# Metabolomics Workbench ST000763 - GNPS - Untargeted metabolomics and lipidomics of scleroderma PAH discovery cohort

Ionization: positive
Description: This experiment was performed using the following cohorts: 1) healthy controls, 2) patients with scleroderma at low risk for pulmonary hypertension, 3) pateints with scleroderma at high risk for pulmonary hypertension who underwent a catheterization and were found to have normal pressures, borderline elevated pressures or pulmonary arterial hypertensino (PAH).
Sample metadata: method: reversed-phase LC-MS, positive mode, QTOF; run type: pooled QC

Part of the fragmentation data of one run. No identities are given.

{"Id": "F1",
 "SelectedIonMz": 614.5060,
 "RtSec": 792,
 "msms": [[614.5150,100],[100.1130,24],[579.3760,15],[563.3447,12],[281.0160,11],[597.3892,5],[295.0291,3],[266.9991,3],[549.3235,2],[252.9845,2],[579.5309,2],[83.0882,1],[597.4515,1],[309.0819,1],[521.2548,1]]}

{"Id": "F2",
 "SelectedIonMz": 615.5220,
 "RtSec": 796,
 "msms": [[615.5194,100],[580.3806,18],[100.1125,18],[564.3477,16],[282.0168,8],[598.3905,8],[281.0148,6],[101.1151,5],[295.0280,5],[253.9780,4],[552.3110,4],[296.0313,3],[267.0008,3],[252.9809,2],[550.3296,2],[267.9985,1],[83.0855,1]]}

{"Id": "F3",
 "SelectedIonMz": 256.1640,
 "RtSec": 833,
 "msms": [[239.1414,100],[163.0745,72],[154.9777,64],[195.9507,50],[113.9501,34],[105.0324,32],[256.1640,28],[127.0871,26],[214.1536,17],[196.0071,10],[84.0832,9],[85.0419,8],[59.0522,6],[215.0346,5],[133.0853,5]]}

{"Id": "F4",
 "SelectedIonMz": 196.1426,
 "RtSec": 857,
 "msms": [[113.9512,100],[154.9770,97],[196.1446,18],[69.9636,16],[71.9417,14],[154.0965,9],[54.9414,5]]}

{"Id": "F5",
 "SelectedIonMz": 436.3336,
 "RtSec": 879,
 "msms": [[391.2891,100],[149.0236,77],[271.9734,63],[263.0511,52],[279.1589,27],[348.0294,26],[128.9552,21],[213.9327,13],[375.9844,13],[88.1124,11],[100.1167,9],[315.9305,8],[167.0335,6],[332.0268,4]]}

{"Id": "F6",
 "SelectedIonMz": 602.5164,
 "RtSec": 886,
 "msms": [[88.1130,100],[88.0783,31],[537.2477,17],[555.2694,16],[525.2137,13],[517.2926,12],[567.3815,9],[417.2661,7],[100.1136,6],[567.3109,5]]}

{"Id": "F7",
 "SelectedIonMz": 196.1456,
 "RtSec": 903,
 "msms": [[113.9519,100],[154.9773,95],[196.1430,32],[69.9627,15],[71.9426,12],[154.0963,9],[54.9399,6],[112.0508,5],[131.9616,4]]}

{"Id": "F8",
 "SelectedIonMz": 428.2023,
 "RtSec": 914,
 "msms": [[100.1114,100],[102.1293,77],[428.1995,68],[88.1144,64],[338.8596,43],[356.8672,26],[128.9511,9],[238.9816,8],[367.9490,8],[307.9180,7],[383.9174,5],[367.9829,5]]}

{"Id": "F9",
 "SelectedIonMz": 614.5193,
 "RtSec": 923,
 "msms": [[614.5173,100],[100.1128,21],[579.3721,12],[563.3465,9],[281.0163,9],[549.3269,4],[597.3871,3],[252.9843,3],[267.0025,3],[295.0322,3],[309.0422,2],[83.0880,2],[521.2645,1],[133.0853,1]]}

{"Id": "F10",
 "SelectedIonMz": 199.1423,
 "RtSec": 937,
 "msms": [[157.9741,100],[199.1446,71],[98.9745,50],[158.0127,40],[116.9484,27],[98.9623,26],[157.0983,21],[113.9865,9],[57.9378,7],[126.9686,6],[138.9678,5],[82.9465,5],[181.0156,5],[180.9808,5]]}

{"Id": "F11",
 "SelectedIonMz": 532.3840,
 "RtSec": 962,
 "msms": [[515.4127,100],[532.3815,35],[329.2149,28],[143.0160,20],[515.3511,5]]}

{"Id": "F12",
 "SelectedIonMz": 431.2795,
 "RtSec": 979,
 "msms": [[378.9212,100],[413.9579,29],[88.1141,23],[396.9344,20],[326.9268,20],[348.9922,17],[387.0157,14],[208.9488,14],[268.9028,13],[102.1294,10],[387.0032,9],[100.1116,8],[128.9542,7],[370.9348,6],[310.9335,5],[103.1329,5],[101.1179,5]]}

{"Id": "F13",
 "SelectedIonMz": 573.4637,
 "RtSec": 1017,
 "msms": [[573.4644,100],[59.0634,23],[513.2021,3],[455.2315,3],[252.9881,3],[513.2318,1]]}

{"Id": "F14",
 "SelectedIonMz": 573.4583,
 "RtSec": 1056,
 "msms": [[59.0634,100],[453.1820,25],[413.2691,12]]}

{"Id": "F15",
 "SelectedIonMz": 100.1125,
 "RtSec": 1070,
 "msms": [[55.0574,100],[83.0872,76],[100.1143,70],[53.0419,4]]}

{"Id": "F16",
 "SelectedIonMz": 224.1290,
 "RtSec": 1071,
 "msms": [[224.1261,100],[93.0687,21],[150.0267,10],[123.0473,9],[98.0763,8],[79.0552,7],[149.0231,6],[107.9646,5],[77.0409,5],[164.1212,3],[91.0557,2]]}

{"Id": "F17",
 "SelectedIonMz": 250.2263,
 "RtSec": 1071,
 "msms": [[164.9203,100],[250.2243,78],[208.1824,51],[124.0889,26],[100.1136,19],[88.1107,18],[167.1575,13],[191.1512,12],[83.0596,6],[166.1350,5]]}

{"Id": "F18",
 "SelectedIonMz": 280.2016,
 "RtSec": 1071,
 "msms": [[202.0484,100],[98.9755,59],[201.0464,52],[280.1978,32],[149.0240,30],[159.0334,27],[150.0264,26],[238.1494,26],[99.9782,22],[158.9984,22],[160.0329,21],[220.0585,19],[159.9981,17],[238.1648,12],[220.0910,12],[196.1181,11],[155.0460,10],[263.1473,10],[252.1780,10],[196.1398,9],[245.1042,8],[262.0232,8],[127.0828,7],[219.0547,7],[123.0042,7],[100.1128,7],[173.0450,6],[109.0356,5],[84.0895,4]]}

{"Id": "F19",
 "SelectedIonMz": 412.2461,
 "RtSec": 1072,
 "msms": [[100.1138,100],[412.2434,72],[83.0852,18]]}

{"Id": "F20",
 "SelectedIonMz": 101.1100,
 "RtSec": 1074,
 "msms": [[101.1105,100],[84.0902,26],[56.0605,25],[59.0628,24],[55.0572,12],[83.0893,2]]}

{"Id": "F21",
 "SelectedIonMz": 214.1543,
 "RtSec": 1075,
 "msms": [[197.1292,100],[214.1511,68],[113.0338,35],[155.0825,13],[127.0907,13],[172.1029,4],[127.0380,4]]}

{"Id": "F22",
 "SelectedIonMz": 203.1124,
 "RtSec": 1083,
 "msms": [[143.0538,100],[82.9986,89],[203.1141,71],[101.0096,68],[143.0215,61],[128.9512,39],[162.0438,22],[101.9541,16],[98.0978,16],[161.9594,12],[88.0789,8]]}

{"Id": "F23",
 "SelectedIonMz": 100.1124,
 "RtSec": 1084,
 "msms": [[55.0576,100],[83.0874,75],[100.1138,69],[53.0421,4]]}

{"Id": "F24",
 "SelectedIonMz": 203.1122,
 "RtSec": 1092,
 "msms": [[143.0542,100],[82.9989,99],[101.0087,50],[143.0174,38],[128.9555,12],[102.9522,6]]}

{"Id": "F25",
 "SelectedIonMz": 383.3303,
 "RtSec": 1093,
 "msms": [[383.3303,100],[322.9897,27],[130.9329,25],[172.9802,11],[174.9250,8],[339.0033,7],[325.2882,7],[278.9750,6],[218.9487,6],[256.9628,6],[112.9219,6],[218.9135,5],[234.9780,5],[323.0225,4],[202.9569,4],[201.0105,4],[216.9619,4],[263.0259,3],[262.9003,3],[260.9591,3],[198.9736,3],[262.9557,3],[218.9873,3],[158.9045,2],[341.2418,2],[100.1147,2],[277.0357,2],[261.0449,2],[366.2089,1],[190.9852,1],[321.0110,1],[154.9266,1],[260.9933,1],[173.0949,1],[236.9263,1],[365.3154,1]]}

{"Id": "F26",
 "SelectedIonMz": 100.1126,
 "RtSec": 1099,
 "msms": [[55.0578,100],[83.0876,75],[100.1143,71],[53.0423,4]]}

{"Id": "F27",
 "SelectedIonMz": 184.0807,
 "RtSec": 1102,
 "msms": [[83.0003,100],[101.1077,66],[124.0255,64],[101.0087,60],[143.0552,46],[143.0161,22],[142.0967,15],[84.0829,14],[101.0685,6]]}
